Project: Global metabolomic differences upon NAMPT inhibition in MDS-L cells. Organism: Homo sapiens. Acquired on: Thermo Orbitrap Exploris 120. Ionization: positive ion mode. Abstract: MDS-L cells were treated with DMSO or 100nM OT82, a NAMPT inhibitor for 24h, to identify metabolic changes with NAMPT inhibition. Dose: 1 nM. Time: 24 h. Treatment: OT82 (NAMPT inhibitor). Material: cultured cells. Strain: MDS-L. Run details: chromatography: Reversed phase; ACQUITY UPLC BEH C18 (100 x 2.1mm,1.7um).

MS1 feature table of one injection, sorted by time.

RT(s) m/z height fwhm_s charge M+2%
211 561.505 3.2e4 6 - -
211 85.076 4.4e5 1 1 -
211 87.092 2.8e5 2 - -
211 83.061 2.5e5 1 - -
211 112.087 1.2e5 2 - -
211 113.108 1.1e5 1 - -
211 97.076 8.3e4 1 - -
213 520.139 3.2e4 7 - -
213 540.159 2.1e5 8 1 -
213 145.170 1.8e5 3 - -
213 111.020 1.3e5 10 - -
213 103.956 1.0e5 8 - -
213 612.181 7.7e4 13 1 17
213 310.311 3.5e4 2 1 -
213 99.055 4.4e5 2 - -
213 83.061 4.0e5 1 - -
213 557.095 1.2e5 9 1 42
213 107.061 8.4e4 1 - -
213 95.061 5.5e4 1 - -
213 70.065 5.4e4 1 - -
213 74.060 3.3e4 3 - -
214 85.076 4.9e5 1 - -
214 113.071 4.3e5 1 - -
214 543.118 3.1e5 9 1 11
214 111.092 1.2e5 1 - -
214 97.076 1.2e5 1 - -
214 113.108 1.1e5 1 - -
214 163.098 1.1e5 3 - -
214 155.129 5.9e4 1 - -
214 169.145 4.4e4 3 - -
214 101.035 4.0e4 2 - -
214 167.093 3.3e4 1 - -
214 566.194 4.5e5 8 1 -
214 519.139 9.1e4 8 - -
214 610.185 1.8e5 14 1 -
215 122.071 8.1e4 4 - -
215 95.061 8.0e4 2 - -
215 638.216 6.2e4 12 - -
215 138.066 3.3e4 2 - -
215 72.081 6.9e4 2 - -
215 70.065 6.8e4 2 - -
215 568.192 5.1e4 8 - -
215 110.522 3.3e4 3 - -
215 83.061 4.0e5 2 - -
215 126.103 1.8e5 4 - -
215 112.087 1.7e5 2 - -
215 111.092 1.7e5 2 - -
215 113.107 1.4e5 2 - -
215 153.113 1.1e5 2 - -
215 167.129 7.1e4 2 - -
215 114.103 6.1e4 4 - -
215 140.118 5.6e4 4 - -
215 151.098 4.6e4 2 - -
215 154.134 3.6e4 4 - -
215 161.082 3.6e4 5 - -
215 109.076 3.3e4 6 - -
216 145.170 1.4e5 4 - -
216 103.955 8.7e4 3 - -
216 639.216 2.9e4 12 - -
217 107.061 7.7e4 3 - -
218 804.264 2.2e5 4 1 51
218 776.233 1.8e5 4 1 37
218 797.162 1.7e5 5 1 55
219 111.020 1.2e5 1 - -
220 103.956 9.1e4 2 - -
220 110.522 2.7e4 2 - -
220 83.061 4.9e5 2 1 -
220 87.092 4.1e5 1 1 -
220 128.118 2.8e5 4 1 -
220 123.079 2.5e5 2 - -
220 126.103 1.7e5 2 - -
220 163.098 1.6e5 2 1 -
220 140.082 1.5e5 5 - -
220 111.092 1.5e5 2 - -
220 112.087 1.4e5 2 - -
220 97.076 1.4e5 1 - -
220 153.113 1.2e5 2 - -
220 113.107 1.1e5 2 - -
220 110.071 1.1e5 3 - -
220 107.061 1.1e5 2 - -
220 98.071 1.0e5 3 - -
220 167.129 8.6e4 1 - -
220 155.129 8.0e4 2 - -
220 95.061 7.8e4 2 - -
220 179.093 7.5e4 2 - -
220 151.098 6.8e4 1 - -
220 169.145 6.5e4 1 - -
220 96.068 6.4e4 3 - -
220 114.103 5.6e4 3 - -
220 140.118 5.1e4 2 - -
220 176.106 4.7e4 3 - -
220 125.107 4.7e4 2 - -
220 138.103 4.7e4 4 - -
220 108.068 4.7e4 4 - -
220 136.087 4.7e4 1 - -
220 149.082 4.6e4 3 - -
220 101.108 4.4e4 4 - -
220 148.087 4.2e4 2 - -
220 160.074 3.9e4 3 - -
220 174.090 3.9e4 2 - -
220 154.134 3.9e4 3 - -
220 120.056 3.7e4 3 - -
220 152.118 3.6e4 2 - -
220 202.109 3.5e4 2 - -
220 194.140 3.4e4 2 - -
220 142.134 3.3e4 3 - -
220 181.145 3.0e4 2 - -
220 166.134 2.9e4 2 - -
220 177.113 2.9e4 3 - -
220 150.103 2.9e4 1 - -
220 109.076 2.9e4 3 - -
220 206.140 2.7e4 2 - -
221 167.093 3.7e4 3 - -
221 103.956 9.3e4 1 - -
222 708.512 4.5e5 6 1 10
222 686.439 9.1e4 7 - -
222 663.454 4.1e4 6 - -
222 680.481 3.8e4 6 1 -
222 736.544 3.2e4 6 1 -
222 110.522 3.5e4 1 - -
223 685.436 1.9e5 8 - -
223 103.955 1.0e5 2 - -
224 95.061 8.9e4 2 - -
224 454.293 1.0e5 4 1 -
225 803.544 2.4e5 3 1 15
225 436.342 1.9e5 3 1 -
225 135.003 3.0e4 5 - -
225 481.254 4.4e4 3 - -
225 121.966 3.4e5 3 - -
225 69.045 1.9e5 4 - -
225 141.102 8.2e4 4 - -
225 379.917 7.5e4 2 - -
225 107.967 5.8e4 2 - -
225 91.980 3.8e4 3 - -
225 114.128 3.5e4 10 - -
225 140.082 1.9e5 3 - -
225 326.877 1.8e5 3 - -
225 243.942 1.6e5 2 - -
225 217.105 1.4e5 7 - -
225 462.852 1.1e5 3 - -
225 158.096 1.0e5 28 - -
225 447.904 7.7e4 2 - -
225 311.929 5.2e4 1 - -
225 666.814 5.0e4 2 - -
225 515.891 5.0e4 2 - -
225 148.087 4.9e4 2 - -
225 127.087 4.8e4 3 - -
225 298.882 4.7e4 2 - -
225 229.141 4.2e4 16 - -
225 175.954 4.0e4 1 - -
225 583.879 3.8e4 2 - -
225 349.183 3.7e4 4 - -
225 96.056 3.3e4 2 - -
225 135.079 3.0e4 2 - -
225 100.040 2.9e4 2 - -
226 87.092 3.6e5 1 - -
226 128.118 3.4e5 2 - -
226 252.876 2.0e5 2 - -
226 126.103 2.0e5 3 - -
226 388.851 1.8e5 2 - -
226 320.864 1.8e5 2 1 -
226 162.907 1.8e5 2 - -
226 456.839 1.7e5 2 - -
226 524.826 1.5e5 2 - -
226 111.092 1.4e5 1 - -
226 97.076 1.3e5 1 - -
226 153.113 1.2e5 1 - -
226 155.129 1.2e5 1 - -
226 113.107 1.1e5 2 - -
226 530.839 1.1e5 3 1 -
226 660.801 7.9e4 2 - -
226 169.145 7.3e4 1 - -
226 152.118 5.8e4 1 - -
226 598.827 5.2e4 3 - -
226 383.204 4.9e4 2 - -
226 154.134 4.6e4 1 - -
226 802.789 4.3e4 2 - -
226 734.802 3.6e4 2 - -
226 115.050 3.6e4 2 - -
226 864.764 3.4e4 1 - -
226 230.894 3.2e4 2 - -
226 448.291 3.3e5 8 1 -
226 184.889 2.0e5 2 - -
226 261.131 1.1e5 4 - -
226 592.814 1.1e5 2 - -
226 105.043 8.2e4 2 - -
226 728.789 6.6e4 2 - -
226 796.776 4.9e4 2 - -
226 772.525 4.5e4 2 - -
226 310.913 3.5e4 2 - -
226 598.849 3.3e4 1 - -
226 751.547 3.3e4 2 - -
226 179.064 3.2e4 2 - -
226 474.940 2.8e4 1 - -
226 472.902 4.3e5 2 - -
226 420.885 3.5e5 2 - -
226 488.873 3.0e5 2 - -
226 352.898 2.6e5 2 - -
226 556.860 2.3e5 2 - -
226 804.845 2.2e5 1 - -
226 872.832 2.0e5 1 - -
226 744.852 1.9e5 2 - -
226 393.298 1.9e5 3 1 -
226 940.820 1.9e5 1 - -
226 974.813 1.7e5 1 - -
226 218.920 1.7e5 2 - -
226 692.835 1.6e5 1 - -
226 676.865 1.6e5 2 - -
226 624.848 1.4e5 1 - -
226 880.827 1.4e5 1 - -
226 736.858 1.3e5 1 - -
226 760.823 1.3e5 1 - -
226 850.555 1.2e5 2 - -
226 422.882 1.2e5 2 - -
226 828.810 1.0e5 1 - -
226 429.240 9.8e4 4 1 -
226 948.814 9.4e4 1 - -
226 893.826 8.5e4 1 - -
226 490.869 8.4e4 1 - -
226 558.857 8.1e4 2 - -
226 790.537 7.8e4 2 1 -
226 896.797 7.5e4 1 - -
226 927.820 7.2e4 1 - -
226 825.839 7.1e4 1 - -
226 781.556 6.9e4 2 - -
226 873.334 6.9e4 1 - -
226 284.910 6.4e4 2 - -
226 791.845 6.3e4 1 - -
226 867.818 6.0e4 1 - -
226 365.194 5.9e4 2 - -
226 805.347 5.5e4 1 - -
226 757.852 5.5e4 1 - -
226 694.832 5.5e4 1 - -
226 833.825 4.9e4 1 - -
226 876.570 4.9e4 1 - -
226 812.839 4.8e4 1 - -
226 762.820 4.8e4 1 - -
226 734.569 4.3e4 1 - -
226 644.832 4.3e4 1 - -
226 437.194 3.4e4 1 - -
226 794.569 3.2e4 2 - -
226 822.524 3.1e4 3 - -
226 762.505 3.1e4 2 - -
226 240.181 2.8e4 2 - -
226 848.539 2.8e4 2 - -
227 782.568 4.2e5 2 1 -
227 194.118 3.1e5 1 - -
227 88.112 2.2e5 3 - -
227 725.558 2.1e5 1 1 -
227 413.885 2.0e5 1 - -
227 808.584 2.0e5 3 1 -
227 172.094 2.0e5 1 - -
227 754.536 1.8e5 2 1 -
227 242.925 1.6e5 3 - -
227 249.915 1.3e5 2 - -
227 88.076 1.2e5 4 - -
227 86.097 9.8e4 2 - -
227 115.123 8.5e4 3 - -
227 769.557 7.8e4 1 1 -
227 961.814 6.2e4 1 - -
227 106.086 6.2e4 1 - -
227 766.539 6.2e4 2 - -
227 149.023 6.2e4 3 - -
227 859.833 6.1e4 2 - -
227 746.510 5.5e4 2 1 -
227 258.146 5.4e4 1 - -
227 788.608 3.6e4 1 - -
227 371.315 3.2e4 2 - -
227 123.964 4.4e5 2 - -
227 330.204 3.5e5 1 - -
227 248.164 2.6e5 1 - -
227 289.177 2.3e5 1 - -
227 206.140 2.3e5 1 - -
227 158.165 2.2e5 1 - -
227 143.154 2.2e5 1 - -
227 317.903 1.8e5 1 - -
227 158.154 1.7e5 1 - -
227 136.062 1.4e5 3 - -
227 784.585 5.9e4 2 - -
227 118.086 4.8e5 1 - -
227 304.894 4.6e5 1 - -
227 165.114 3.9e5 2 - -
227 128.144 3.1e5 1 - -
227 103.956 3.1e5 2 - -
227 353.220 3.0e5 1 - -
227 101.009 2.9e5 2 - -
227 209.946 2.1e5 2 - -
227 169.170 1.3e5 1 - -
227 354.932 5.0e5 2 - -
227 125.972 4.6e5 2 - -
227 118.028 3.1e5 2 - -
227 295.881 2.6e5 1 - -
227 315.929 2.5e5 2 - -
227 277.910 1.5e5 2 - -
228 133.975 4.9e5 3 - -
228 311.896 4.8e5 1 - -
228 786.602 4.7e5 4 - -
228 92.005 4.6e5 2 - -
228 182.022 4.3e5 2 - -
228 145.981 4.3e5 2 - -
228 83.536 4.1e5 2 - -
228 106.520 4.1e5 1 - -
228 116.972 3.9e5 1 - -
228 83.038 3.9e5 2 - -
228 336.908 3.8e5 1 - -
228 290.887 3.8e5 1 - -
228 128.019 3.7e5 2 - -
228 331.914 3.7e5 1 - -
228 200.000 3.6e5 5 - -
228 114.518 3.6e5 2 - -
228 409.826 3.4e5 1 - -
228 114.558 3.3e5 4 - -
228 134.530 3.3e5 2 - -
228 93.503 3.3e5 1 - -
228 169.984 3.3e5 2 - -
228 119.957 3.2e5 2 - -
228 124.964 3.1e5 1 - -
228 333.914 3.1e5 1 - -
228 135.970 2.9e5 2 - -
228 210.013 2.9e5 2 - -
228 153.033 2.8e5 1 - -
228 304.916 2.7e5 1 - -
228 133.031 2.7e5 3 - -
228 411.820 2.7e5 1 - -
228 133.030 2.7e5 2 - -
228 176.492 2.7e5 1 - -
228 187.994 2.5e5 2 - -
228 391.779 2.5e5 2 - -
228 116.962 2.5e5 1 - -
228 70.991 2.3e5 2 - -
228 147.952 2.2e5 1 - -
228 174.128 2.0e5 28 - -
228 766.575 1.6e5 2 - -
228 286.892 4.5e5 1 - -
228 114.526 3.6e5 2 - -
228 408.758 3.4e5 2 - -
228 79.018 3.4e5 6 - -
228 113.515 3.2e5 2 - -
228 309.895 3.2e5 1 - -
228 160.984 3.1e5 3 - -
228 285.894 2.9e5 2 - -
228 162.967 2.8e5 2 - -
228 100.957 2.5e5 2 - -
228 412.741 2.4e5 2 - -
228 221.994 2.4e5 2 - -
228 139.018 2.3e5 2 - -
228 213.010 2.3e5 2 - -
228 326.937 2.3e5 2 - -
228 134.032 2.2e5 2 - -
228 271.895 2.1e5 2 - -
228 153.959 1.9e5 1 - -
228 104.542 1.8e5 1 - -
228 152.047 1.7e5 2 - -
228 129.979 1.5e5 1 - -
228 421.278 1.4e5 1 - -
228 83.517 1.3e5 1 - -
228 224.012 4.6e5 2 - -
228 787.605 4.0e5 2 - -
228 224.989 3.8e5 10 - -
228 123.049 3.8e5 2 - -
228 758.570 3.7e5 3 1 -
228 406.748 3.6e5 3 - -
228 175.492 3.5e5 5 - -
228 102.553 3.3e5 2 - -
228 118.029 3.2e5 1 - -
228 102.533 3.2e5 2 - -
228 312.943 3.0e5 1 - -
228 82.022 2.8e5 5 - -
228 158.972 2.8e5 1 - -
228 352.291 2.5e5 3 - -
228 386.749 2.3e5 2 - -
228 435.306 2.2e5 2 - -
228 122.964 2.1e5 1 - -
228 768.555 2.1e5 5 - -
228 327.919 2.1e5 1 - -
228 92.522 2.0e5 1 - -
228 428.269 2.0e5 1 - -
228 434.298 1.7e5 2 - -
228 174.957 1.6e5 2 - -
228 389.727 1.3e5 1 - -
228 704.579 4.5e5 4 - -
228 131.035 4.1e5 4 - -
228 104.030 4.1e5 2 - -
228 196.994 3.8e5 5 - -
228 98.961 3.5e5 1 - -
228 83.039 3.0e5 2 - -
228 163.984 2.9e5 5 - -
228 371.265 2.8e5 2 - -
228 203.022 2.5e5 3 - -
228 130.035 2.5e5 1 - -
228 155.975 2.3e5 2 - -
228 326.920 2.1e5 2 - -
228 478.330 1.9e5 2 - -
228 411.740 1.7e5 2 - -
228 164.984 1.6e5 1 - -
229 125.964 4.2e5 8 - -
229 369.352 3.7e5 5 - -
229 139.041 2.7e5 1 - -
229 522.356 2.4e5 1 - -
229 191.001 2.2e5 2 - -
